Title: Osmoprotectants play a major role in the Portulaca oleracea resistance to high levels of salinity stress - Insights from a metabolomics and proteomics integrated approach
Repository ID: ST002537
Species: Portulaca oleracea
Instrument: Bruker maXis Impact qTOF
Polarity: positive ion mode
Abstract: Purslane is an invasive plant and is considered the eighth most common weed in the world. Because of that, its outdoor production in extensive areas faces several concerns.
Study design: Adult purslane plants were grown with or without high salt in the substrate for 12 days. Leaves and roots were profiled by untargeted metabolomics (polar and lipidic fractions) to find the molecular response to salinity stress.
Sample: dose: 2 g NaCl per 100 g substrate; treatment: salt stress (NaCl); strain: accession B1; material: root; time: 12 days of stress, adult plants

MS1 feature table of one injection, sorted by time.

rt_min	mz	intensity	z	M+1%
6.48	362.9	1.4e3	-	-
6.48	345.1	1.3e3	-	-
6.49	739.5	1.1e3	-	-
6.49	301.1	1.3e3	-	-
6.50	838.6	1.0e3	-	-
6.50	971.7	9.2e2	-	-
6.50	1013.2	8.3e2	-	-
6.51	797.9	8.6e2	-	-
6.51	492.8	8.2e2	-	-
6.52	984.2	9.8e2	-	-
6.53	285.0	1.7e3	-	-
6.53	497.5	1.2e3	-	-
6.53	867.6	1.1e3	-	-
6.54	301.1	1.4e3	-	-
6.54	339.3	9.8e2	-	-
6.54	430.9	9.0e2	-	-
6.54	983.7	8.7e2	-	-
6.54	581.4	8.1e2	-	-
6.55	362.9	1.6e3	-	-
6.56	301.1	1.6e3	-	-
6.56	925.7	1.1e3	-	-
6.57	836.6	8.8e2	-	-
6.57	984.7	8.8e2	-	-
6.57	747.8	8.0e2	-	-
6.58	307.2	2.6e3	-	-
6.58	719.9	9.3e2	-	-
6.59	327.2	1.8e3	-	-
6.59	339.3	1.4e3	-	-
6.59	584.4	1.1e3	-	-
6.59	315.2	8.5e2	-	-
6.59	316.9	8.4e2	-	-
6.59	368.9	8.3e2	-	-
6.60	438.4	1.1e3	-	-
6.60	718.8	8.2e2	-	-
6.61	991.4	8.9e2	-	-
6.61	509.8	8.4e2	-	-
6.62	553.4	2.5e3	-	-
6.62	778.2	1.1e3	-	-
6.62	955.2	9.5e2	-	-
6.62	955.7	8.5e2	-	-
6.63	638.6	1.7e3	1	48
6.63	1012.7	1.0e3	-	-
6.63	933.0	1.0e3	-	-
6.63	778.6	1.0e3	-	-
6.64	301.1	2.1e3	-	-
6.64	643.5	1.9e3	1	47
6.64	777.9	8.8e2	-	-
6.64	700.5	8.4e2	-	-
6.64	362.9	1.5e3	-	-
6.64	554.4	1.3e3	-	-
6.64	856.0	8.4e2	-	-
6.64	897.1	8.2e2	-	-
6.65	781.1	9.4e2	-	-
6.66	583.4	1.6e3	-	-
6.67	327.2	1.4e3	-	-
6.67	664.5	1.2e3	-	-
6.68	431.2	1.0e3	-	-
6.68	363.3	8.5e2	-	-
6.68	623.1	8.1e2	-	-
6.69	539.4	2.4e3	1	47
6.69	524.4	1.6e3	-	-
6.70	371.3	2.5e3	-	-
6.70	388.2	9.9e2	-	-
6.70	1012.7	9.0e2	-	-
6.70	718.8	8.4e2	-	-
6.70	816.6	8.2e2	-	-
6.70	777.9	8.0e2	-	-
6.71	307.2	2.2e3	-	-
6.71	293.2	1.5e3	-	-
6.71	960.0	8.8e2	-	-
6.72	894.0	9.0e2	-	-
6.72	983.7	8.7e2	-	-
6.72	388.2	8.1e2	-	-
6.72	353.3	8.1e2	-	-
6.73	952.7	9.3e2	-	-
6.74	685.6	1.2e3	-	-
6.74	397.3	8.5e2	-	-
6.74	301.1	1.6e3	-	-
6.74	360.3	9.9e2	-	-
6.74	378.9	8.6e2	-	-
6.76	762.6	2.3e3	-	-
6.76	362.9	1.7e3	-	-
6.77	433.3	1.2e3	-	-
6.78	722.6	2.0e3	-	-
6.78	473.8	1.2e3	-	-
6.78	642.8	8.4e2	-	-
6.79	707.6	1.3e3	-	-
6.79	685.7	1.1e3	-	-
6.79	838.6	8.1e2	-	-
6.79	307.2	2.1e3	-	-
6.79	471.8	1.4e3	-	-
6.80	297.9	1.2e3	-	-
6.80	926.2	1.2e3	-	-
6.80	430.9	9.3e2	-	-
6.80	817.3	8.6e2	-	-
6.81	684.6	2.5e3	-	-
6.81	762.6	2.3e3	-	-
6.81	797.6	1.3e3	-	-
6.82	327.2	2.0e3	-	-
6.82	723.6	1.0e3	-	-
6.83	797.9	9.0e2	-	-
6.84	307.2	2.2e3	1	32
6.84	700.5	1.1e3	-	-
6.84	780.6	1.0e3	-	-
6.85	991.4	9.2e2	-	-
6.86	875.0	1.2e3	-	-
6.86	315.2	1.1e3	-	-
6.87	1042.2	9.6e2	-	-
6.88	297.2	9.2e2	-	-
6.89	751.5	9.3e2	-	-
6.89	762.6	2.4e3	-	-
6.89	293.2	1.6e3	-	-
6.89	327.2	1.4e3	-	-
6.89	896.6	1.0e3	-	-
6.89	353.3	8.6e2	-	-
6.90	362.9	1.3e3	-	-
6.90	816.9	1.2e3	-	-
6.90	894.3	1.0e3	-	-
6.90	681.5	9.8e2	-	-
6.90	739.9	9.4e2	-	-
6.90	868.1	8.9e2	-	-
6.91	739.5	1.1e3	-	-
6.91	433.3	8.9e2	-	-
6.92	816.6	9.3e2	-	-
6.92	1013.2	8.1e2	-	-
6.93	431.2	1.0e3	-	-
6.93	299.2	9.7e2	-	-
6.93	378.9	9.1e2	-	-
6.94	301.1	1.4e3	-	-
6.94	362.9	1.9e3	-	-
6.94	867.6	8.9e2	-	-
6.94	295.3	8.3e2	-	-
6.95	430.9	1.0e3	-	-
6.96	327.2	1.8e3	-	-
6.96	642.8	1.1e3	-	-
6.96	549.4	9.5e2	-	-
6.96	509.8	9.3e2	-	-
6.97	913.7	8.7e2	-	-
6.97	835.9	8.0e2	-	-
6.98	855.3	9.5e2	-	-
6.98	1012.7	8.9e2	-	-
6.99	1010.7	8.6e2	-	-
6.99	675.2	8.4e2	-	-
7.00	778.6	8.4e2	-	-
7.01	327.2	1.8e3	-	-
7.01	810.1	1.0e3	-	-
7.02	839.1	9.8e2	-	-
7.04	438.4	1.2e3	-	-
7.04	952.7	9.6e2	-	-
7.04	867.6	8.6e2	-	-
7.04	285.0	2.0e3	-	-
7.04	959.9	8.8e2	-	-
7.04	433.3	8.3e2	-	-
7.05	896.6	1.2e3	-	-
7.05	875.0	9.0e2	-	-
7.05	875.7	8.0e2	-	-
7.06	758.9	1.1e3	-	-
7.06	315.2	9.6e2	-	-
7.06	809.6	9.2e2	-	-
7.06	523.9	9.0e2	-	-
7.07	430.9	8.2e2	-	-
7.08	720.2	8.9e2	-	-
7.09	307.2	2.1e3	-	-
7.09	758.6	1.0e3	-	-
7.09	397.3	8.4e2	-	-
7.09	391.3	1.1e3	-	-
7.09	681.2	9.7e2	-	-
7.09	758.2	9.2e2	-	-
7.10	301.1	1.5e3	-	-
7.10	739.9	8.5e2	-	-
7.10	914.0	8.0e2	-	-
7.11	362.9	1.6e3	-	-
7.11	388.3	1.1e3	-	-
7.11	1029.7	8.8e2	-	-
7.12	323.1	2.5e3	-	-
7.12	923.0	1.1e3	-	-
7.12	471.8	9.4e2	-	-
7.12	1030.1	8.6e2	-	-
7.14	867.6	8.8e2	-	-
7.14	816.6	8.8e2	-	-
7.14	991.5	8.7e2	-	-
7.14	700.8	1.1e3	-	-
7.14	816.9	9.7e2	-	-
7.14	776.8	8.8e2	-	-
7.15	762.7	2.2e3	-	-
7.15	310.9	2.1e3	-	-
7.15	307.2	2.1e3	-	-
7.16	955.2	9.2e2	-	-
7.16	299.3	8.9e2	-	-
7.16	1013.7	8.6e2	-	-
7.17	897.1	9.3e2	-	-
7.17	430.9	9.0e2	-	-
7.17	353.3	8.8e2	-	-
7.18	623.1	9.0e2	-	-
7.19	327.2	1.6e3	-	-
7.19	720.5	9.3e2	-	-
7.19	406.3	8.2e2	-	-
7.19	838.6	8.0e2	-	-
7.20	1071.3	8.9e2	-	-
7.20	661.8	8.3e2	-	-
7.21	299.9	1.1e3	-	-
7.22	471.8	2.3e3	-	-
7.22	327.2	1.9e3	-	-
7.22	453.8	1.5e3	-	-
7.22	513.8	1.1e3	-	-
7.22	495.8	1.1e3	-	-
7.22	751.5	1.0e3	-	-
7.23	531.9	1.6e3	-	-
7.23	297.9	1.6e3	-	-
7.23	485.8	1.0e3	-	-
7.23	642.8	8.3e2	-	-
7.24	521.8	9.7e2	-	-
7.24	914.0	8.1e2	-	-
7.25	301.1	2.2e3	-	-
7.25	295.9	1.2e3	-	-
7.25	875.0	1.0e3	-	-
7.26	835.9	8.8e2	-	-
7.26	971.7	8.4e2	-	-
7.27	777.9	1.0e3	-	-
7.28	473.8	1.1e3	-	-
7.29	875.3	8.1e2	-	-
7.29	926.7	9.6e2	-	-
7.30	362.9	1.3e3	-	-
7.31	720.5	1.0e3	-	-
7.32	933.0	8.6e2	-	-
7.33	739.5	8.2e2	-	-
7.34	354.3	1.1e3	-	-
7.34	327.2	1.7e3	-	-
7.34	661.8	1.0e3	-	-
7.34	739.2	9.2e2	-	-
7.35	855.6	1.1e3	-	-
7.35	461.4	9.2e2	-	-
7.35	925.7	9.2e2	-	-
7.35	526.4	8.4e2	-	-
7.36	362.9	1.1e3	-	-
7.39	301.1	2.2e3	-	-
7.39	327.2	1.7e3	-	-
7.39	299.2	9.1e2	-	-
7.39	362.9	1.5e3	-	-
7.39	739.9	8.6e2	-	-
7.39	468.4	8.2e2	-	-
7.41	323.1	2.3e3	-	-
7.41	867.6	1.1e3	-	-
7.42	509.8	8.7e2	-	-
7.43	327.2	1.9e3	-	-
7.43	430.9	9.8e2	-	-
7.43	894.3	8.4e2	-	-
7.44	1522.0	1.3e3	-	-
7.45	719.9	1.1e3	-	-
7.45	550.6	1.0e3	-	-
7.45	810.1	8.9e2	-	-
7.46	308.2	9.2e2	-	-
7.46	1010.7	8.8e2	-	-
7.46	654.3	8.6e2	-	-
7.46	984.7	8.2e2	-	-
7.47	307.2	2.2e3	-	-
7.47	762.6	2.0e3	-	-
7.47	285.0	1.9e3	-	-
7.47	896.6	9.4e2	-	-
7.47	752.0	9.2e2	-	-
7.47	313.1	8.2e2	-	-
7.48	720.2	8.7e2	-	-
7.49	690.6	1.3e3	-	-
7.49	433.3	1.0e3	-	-
7.49	681.5	9.9e2	-	-
7.49	642.8	9.2e2	-	-
7.50	816.9	1.3e3	-	-
7.50	344.2	1.2e3	-	-
7.50	431.2	1.0e3	-	-
7.51	983.7	8.8e2	-	-
7.51	739.9	8.1e2	-	-
7.52	492.9	8.2e2	-	-
7.54	489.8	2.0e3	-	-
7.55	722.5	1.4e3	-	-
7.55	388.2	1.1e3	-	-
7.55	933.0	8.3e2	-	-
7.56	327.2	1.6e3	-	-
7.56	362.9	1.3e3	-	-
7.56	913.7	9.6e2	-	-
7.57	307.2	2.4e3	-	-
7.57	353.3	1.1e3	-	-
7.57	430.9	9.3e2	-	-
7.57	954.7	8.0e2	-	-
7.57	810.1	8.0e2	-	-
7.58	301.1	1.8e3	-	-
7.58	438.4	1.0e3	-	-
7.58	406.3	9.2e2	-	-
7.58	1041.7	8.3e2	-	-
7.59	668.7	1.7e3	1	44
7.59	914.0	8.8e2	-	-
7.59	781.1	9.7e2	-	-
7.59	710.7	9.6e2	-	-
7.59	739.9	8.2e2	-	-
7.60	706.6	1.2e3	-	-
7.61	327.2	1.4e3	-	-
7.61	691.6	9.5e2	-	-
7.62	489.8	1.6e3	-	-
7.62	816.9	9.4e2	-	-
7.62	512.4	8.4e2	-	-
7.62	468.4	8.3e2	-	-
7.62	758.5	8.3e2	-	-
7.63	356.9	1.7e3	-	-
7.63	482.4	1.2e3	-	-
7.64	315.2	1.0e3	-	-
7.64	797.2	8.7e2	-	-
7.64	461.4	8.2e2	-	-
7.64	797.9	8.1e2	-	-
7.64	1222.0	1.6e3	-	-
7.65	719.9	1.0e3	-	-
7.66	301.1	1.5e3	-	-
7.67	809.6	9.4e2	-	-
7.68	362.9	1.3e3	-	-
7.69	315.2	8.8e2	-	-
7.69	526.4	8.7e2	-	-
7.69	329.2	2.5e3	-	-
7.69	430.9	1.1e3	-	-
7.69	913.7	8.2e2	-	-
7.69	492.9	8.1e2	-	-
7.69	509.8	8.0e2	-	-
7.70	301.1	1.7e3	-	-
7.70	511.5	1.0e3	-	-
7.70	797.9	8.6e2	-	-
7.71	762.6	1.3e3	-	-
7.72	371.3	2.4e3	-	-
7.72	433.3	1.3e3	-	-
7.72	816.6	1.1e3	-	-
7.72	836.3	9.7e2	-	-
7.73	838.6	9.7e2	-	-
7.74	323.1	2.5e3	-	-
7.74	362.9	1.5e3	-	-
7.74	301.1	1.4e3	-	-
7.74	647.5	1.0e3	-	-
7.74	856.0	8.5e2	-	-
7.75	359.3	8.5e2	-	-
7.76	344.2	9.4e2	-	-
7.76	925.7	8.2e2	-	-
7.76	522.6	8.0e2	-	-
7.78	952.4	9.5e2	-	-
7.78	832.2	8.8e2	-	-
7.80	430.9	1.2e3	-	-
7.81	301.1	1.5e3	-	-
7.82	762.6	1.5e3	-	-
7.82	720.2	8.9e2	-	-
7.82	868.1	8.8e2	-	-
7.82	308.2	8.6e2	-	-
7.83	453.8	1.1e3	-	-
7.83	875.0	1.0e3	-	-
7.83	875.3	8.3e2	-	-
7.83	362.9	1.5e3	-	-
7.83	897.1	9.9e2	-	-
7.83	368.4	8.3e2	-	-
7.84	285.0	1.9e3	-	-
7.84	486.3	1.1e3	-	-
7.85	983.7	8.8e2	-	-
7.86	523.9	1.3e3	-	-
7.86	758.2	8.2e2	-	-
7.87	797.2	8.8e2	-	-
7.87	855.6	8.4e2	-	-
7.88	307.2	2.2e3	-	-
7.88	549.4	1.1e3	-	-
7.88	797.6	9.4e2	-	-
7.88	1071.3	8.2e2	-	-
7.89	377.3	9.1e2	-	-
7.89	719.9	9.0e2	-	-
7.89	758.5	8.6e2	-	-
7.90	362.9	1.4e3	-	-
7.90	762.6	1.3e3	-	-
7.90	344.2	1.2e3	-	-
7.90	654.3	8.6e2	-	-
7.91	327.2	2.0e3	-	-
7.91	301.1	1.8e3	-	-
7.92	839.1	1.0e3	-	-
7.93	430.9	1.1e3	-	-
7.93	763.6	9.1e2	-	-
7.94	700.8	1.1e3	-	-
7.94	855.3	9.6e2	-	-
7.94	739.2	9.2e2	-	-
7.94	431.2	8.7e2	-	-
7.94	867.6	8.2e2	-	-
7.97	424.4	9.6e2	-	-
7.97	720.2	8.2e2	-	-
7.98	777.9	1.1e3	-	-
7.98	378.9	1.1e3	-	-
7.98	810.1	1.0e3	-	-
8.00	933.0	8.1e2	-	-
8.00	359.3	8.0e2	-	-
8.01	327.2	1.5e3	-	-
8.01	293.2	1.3e3	-	-
8.01	739.5	1.2e3	-	-
8.01	1042.2	8.0e2	-	-
8.02	983.7	8.2e2	-	-
8.03	836.3	1.1e3	-	-
8.03	897.1	9.7e2	-	-
8.04	875.3	8.1e2	-	-
8.05	301.1	1.8e3	-	-
8.05	327.2	1.5e3	-	-
8.05	925.7	9.2e2	-	-
8.05	1071.3	8.4e2	-	-
8.06	758.9	9.3e2	-	-
8.06	1041.7	8.7e2	-	-
